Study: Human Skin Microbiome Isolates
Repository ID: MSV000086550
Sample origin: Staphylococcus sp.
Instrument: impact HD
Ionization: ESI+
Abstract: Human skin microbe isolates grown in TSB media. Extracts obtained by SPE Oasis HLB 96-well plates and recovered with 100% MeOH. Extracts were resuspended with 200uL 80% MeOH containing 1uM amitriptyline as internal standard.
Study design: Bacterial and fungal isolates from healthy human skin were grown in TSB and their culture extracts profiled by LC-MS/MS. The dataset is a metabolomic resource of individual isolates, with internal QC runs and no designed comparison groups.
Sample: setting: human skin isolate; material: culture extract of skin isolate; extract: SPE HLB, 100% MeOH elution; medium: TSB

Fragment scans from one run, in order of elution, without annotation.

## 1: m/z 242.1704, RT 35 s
84.048 <26%> 85.007 <11%> 86.064 <18%> 112.047 <14%> 113.006 <13%> 113.079 <36%> 125.044 <31%> 141.077 <57%> 152.119 <31%> 153.078 <8%> 169.075 <8%> 170.082 <13%> 180.116 <6%> 181.076 <100%> 197.145 <36%> 225.142 <59%> 226.146 <8%> 242.170 <7%>

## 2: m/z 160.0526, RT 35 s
115.026 <21%> 117.029 <18%> 130.039 <100%> 131.043 <10%> 132.055 <28%> 142.040 <7%> 143.048 <28%> 160.052 <40%>

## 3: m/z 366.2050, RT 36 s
86.064 <9%> 105.040 <33%> 110.042 <100%> 120.053 <22%> 122.069 <9%> 136.050 <17%> 156.054 <14%> 166.038 <59%> 169.075 <18%> 178.113 <20%> 181.076 <59%> 190.115 <10%> 203.084 <16%> 223.138 <23%> 234.107 <31%> 235.103 <28%> 251.134 <32%> 253.114 <9%>

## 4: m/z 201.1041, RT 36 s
70.031 <10%> 82.031 <7%> 86.064 <81%> 100.045 <18%> 110.043 <24%> 114.062 <23%> 126.065 <18%> 128.080 <16%> 130.039 <41%> 133.049 <9%> 138.101 <10%> 141.078 <11%> 143.047 <12%> 153.078 <21%> 156.057 <14%> 156.115 <100%> 157.117 <8%> 159.068 <10%>

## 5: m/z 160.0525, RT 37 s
92.989 <4%> 115.026 <19%> 117.029 <19%> 130.039 <100%> 131.044 <10%> 132.054 <27%> 142.040 <8%> 143.048 <31%> 160.052 <36%>

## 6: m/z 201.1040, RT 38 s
70.030 <12%> 86.064 <80%> 96.050 <8%> 100.045 <14%> 105.039 <10%> 114.015 <13%> 114.063 <26%> 126.065 <20%> 128.081 <18%> 130.038 <26%> 141.079 <13%> 153.078 <22%> 155.094 <11%> 156.057 <12%> 156.077 <8%> 156.114 <100%> 157.116 <9%> 173.106 <12%>

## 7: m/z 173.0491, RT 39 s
103.025 <13%> 128.023 <23%> 129.027 <5%> 130.039 <100%> 131.042 <9%> 133.026 <4%> 145.052 <67%> 146.036 <14%> 161.024 <4%> 173.049 <77%>

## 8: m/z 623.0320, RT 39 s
289.931 <5%> 331.943 <10%> 351.950 <8%> 353.947 <4%> 393.964 <20%> 413.971 <13%> 415.967 <12%> 455.982 <17%> 457.979 <5%> 475.989 <20%> 477.986 <33%> 540.004 <89%> 541.007 <8%> 558.015 <30%> 623.031 <100%>

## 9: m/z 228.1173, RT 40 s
70.030 <15%> 84.012 <5%> 84.048 <5%> 85.007 <22%> 86.064 <15%> 96.050 <12%> 113.006 <10%> 113.079 <58%> 120.052 <4%> 125.044 <7%> 141.077 <100%> 142.080 <4%> 159.068 <9%> 169.075 <16%> 181.075 <14%> 211.088 <15%>

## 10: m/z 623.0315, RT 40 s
269.922 <5%> 287.934 <4%> 289.931 <7%> 331.944 <12%> 351.950 <9%> 353.947 <5%> 373.955 <5%> 393.964 <22%> 413.971 <13%> 415.966 <13%> 455.983 <19%> 457.977 <7%> 475.989 <22%> 477.985 <38%> 540.004 <100%> 541.005 <10%> 558.015 <31%> 623.031 <98%>

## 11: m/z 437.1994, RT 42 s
70.030 <15%> 86.064 <5%> 110.042 <19%> 115.058 <4%> 136.050 <67%> 137.054 <8%> 155.058 <5%> 156.053 <28%> 203.083 <100%> 204.088 <10%> 207.094 <21%> 212.121 <7%> 235.095 <4%> 269.147 <4%>

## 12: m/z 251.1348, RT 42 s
81.012 <4%> 82.019 <7%> 83.027 <7%> 86.064 <6%> 93.013 <5%> 95.028 <7%> 110.042 <100%> 111.045 <4%> 146.036 <5%> 166.037 <10%> 178.112 <36%> 195.094 <4%> 223.138 <7%> 234.107 <6%> 251.136 <20%>

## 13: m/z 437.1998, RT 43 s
70.030 <20%> 86.064 <5%> 110.042 <22%> 115.058 <5%> 127.059 <5%> 136.050 <75%> 137.053 <8%> 156.053 <26%> 203.083 <100%> 204.086 <9%> 207.094 <21%> 212.121 <5%>

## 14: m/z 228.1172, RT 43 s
70.030 <14%> 84.048 <5%> 85.007 <26%> 86.064 <13%> 96.050 <9%> 113.006 <9%> 113.079 <55%> 141.077 <100%> 142.079 <6%> 169.075 <14%> 211.089 <16%>

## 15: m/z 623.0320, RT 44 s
125.964 <5%> 269.922 <4%> 289.932 <6%> 291.926 <4%> 331.944 <11%> 351.951 <9%> 353.949 <4%> 393.963 <21%> 413.969 <13%> 415.966 <13%> 455.983 <17%> 457.978 <7%> 475.989 <23%> 477.984 <37%> 540.004 <94%> 541.006 <9%> 558.014 <31%> 623.031 <100%>

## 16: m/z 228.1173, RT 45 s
70.030 <6%> 84.048 <6%> 85.007 <23%> 86.064 <9%> 96.050 <12%> 113.006 <10%> 113.079 <59%> 141.077 <100%> 169.075 <16%> 211.089 <15%>

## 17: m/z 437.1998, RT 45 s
70.030 <17%> 86.063 <5%> 110.042 <30%> 136.050 <67%> 137.053 <7%> 156.053 <39%> 157.056 <5%> 169.112 <5%> 203.083 <100%> 204.087 <13%> 207.094 <24%> 211.088 <4%> 212.120 <5%> 230.098 <4%>

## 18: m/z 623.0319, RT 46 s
289.930 <6%> 331.943 <10%> 333.939 <4%> 351.950 <7%> 353.947 <4%> 393.963 <18%> 413.970 <14%> 415.967 <12%> 455.982 <19%> 457.979 <5%> 475.990 <21%> 477.986 <36%> 478.984 <4%> 540.004 <95%> 541.007 <8%> 558.014 <30%> 623.032 <100%>

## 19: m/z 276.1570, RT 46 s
84.048 <28%> 91.022 <74%> 112.047 <19%> 113.006 <16%> 116.043 <12%> 119.021 <8%> 120.053 <100%> 121.056 <11%> 130.039 <24%> 136.050 <30%> 147.067 <16%> 175.065 <84%> 186.107 <35%> 203.062 <12%> 231.132 <40%> 259.129 <76%> 260.133 <9%> 276.157 <9%>

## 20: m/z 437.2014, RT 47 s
70.030 <22%> 86.064 <17%> 110.042 <64%> 127.060 <6%> 136.050 <75%> 155.058 <7%> 156.053 <94%> 157.056 <6%> 169.111 <9%> 203.083 <100%> 204.087 <9%> 207.094 <21%> 211.088 <10%> 212.120 <7%> 230.095 <6%> 253.113 <6%> 269.147 <11%> 391.200 <8%>

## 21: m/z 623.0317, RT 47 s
269.924 <4%> 289.931 <6%> 331.943 <11%> 351.952 <8%> 373.957 <4%> 393.963 <21%> 395.959 <4%> 413.971 <12%> 415.966 <13%> 455.983 <20%> 457.980 <6%> 475.990 <22%> 477.985 <35%> 540.004 <97%> 541.006 <9%> 558.015 <31%> 623.032 <100%>

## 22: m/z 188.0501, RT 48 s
91.022 <22%> 115.026 <40%> 116.030 <7%> 117.030 <17%> 118.037 <100%> 119.041 <6%> 142.040 <26%> 143.048 <73%> 144.055 <26%> 146.035 <31%> 170.038 <10%>

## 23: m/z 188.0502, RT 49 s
91.023 <23%> 115.026 <40%> 116.031 <8%> 117.030 <18%> 118.037 <100%> 119.041 <5%> 142.040 <26%> 143.048 <70%> 144.055 <23%> 146.035 <28%> 170.038 <10%>

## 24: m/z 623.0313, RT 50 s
269.923 <4%> 289.931 <6%> 331.943 <11%> 351.951 <8%> 353.947 <4%> 393.963 <21%> 395.961 <4%> 413.970 <13%> 415.967 <12%> 455.982 <18%> 457.977 <5%> 475.989 <23%> 477.985 <38%> 540.003 <94%> 541.007 <11%> 558.014 <30%> 623.031 <100%>

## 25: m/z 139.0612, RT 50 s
65.998 <8%> 80.016 <12%> 93.014 <9%> 94.034 <11%> 95.030 <9%> 96.037 <9%> 107.031 <49%> 108.039 <85%> 109.046 <41%> 110.051 <4%> 111.026 <9%> 115.026 <6%> 120.040 <8%> 121.048 <100%> 122.052 <6%>

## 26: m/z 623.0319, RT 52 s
269.923 <5%> 289.932 <5%> 329.948 <4%> 331.943 <12%> 351.952 <7%> 353.947 <5%> 393.963 <22%> 395.959 <5%> 413.972 <14%> 415.966 <14%> 455.983 <18%> 457.979 <6%> 475.989 <20%> 477.985 <39%> 540.004 <100%> 541.006 <10%> 558.014 <32%> 623.031 <98%>

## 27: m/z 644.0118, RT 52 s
129.076 <22%> 147.051 <17%> 155.058 <13%> 171.053 <13%> 188.049 <26%> 212.120 <10%> 227.094 <18%> 229.138 <10%> 230.097 <20%> 244.115 <100%> 272.118 <12%> 460.202 <16%> 582.331 <11%> 583.320 <97%> 584.320 <33%> 641.329 <11%> 642.314 <45%> 644.009 <73%>

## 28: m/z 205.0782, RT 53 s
91.023 <8%> 115.026 <19%> 117.030 <13%> 118.037 <100%> 119.040 <6%> 130.039 <17%> 132.055 <28%> 142.040 <21%> 143.048 <43%> 144.056 <40%> 146.035 <88%> 147.039 <5%> 159.068 <15%> 170.038 <18%> 188.050 <12%>

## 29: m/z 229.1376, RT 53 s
70.030 <40%> 72.045 <16%> 84.012 <23%> 84.048 <18%> 85.007 <33%> 86.064 <58%> 96.050 <12%> 110.042 <8%> 113.006 <19%> 113.079 <73%> 116.042 <58%> 122.996 <10%> 134.997 <8%> 141.077 <100%> 142.080 <13%> 169.075 <15%> 183.092 <9%> 211.090 <16%>

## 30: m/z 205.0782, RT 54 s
91.023 <8%> 115.026 <19%> 117.031 <13%> 118.037 <100%> 119.040 <5%> 130.039 <16%> 132.055 <27%> 142.040 <20%> 143.048 <40%> 144.056 <39%> 146.035 <85%> 147.039 <5%> 159.068 <13%> 170.038 <18%> 188.050 <12%>
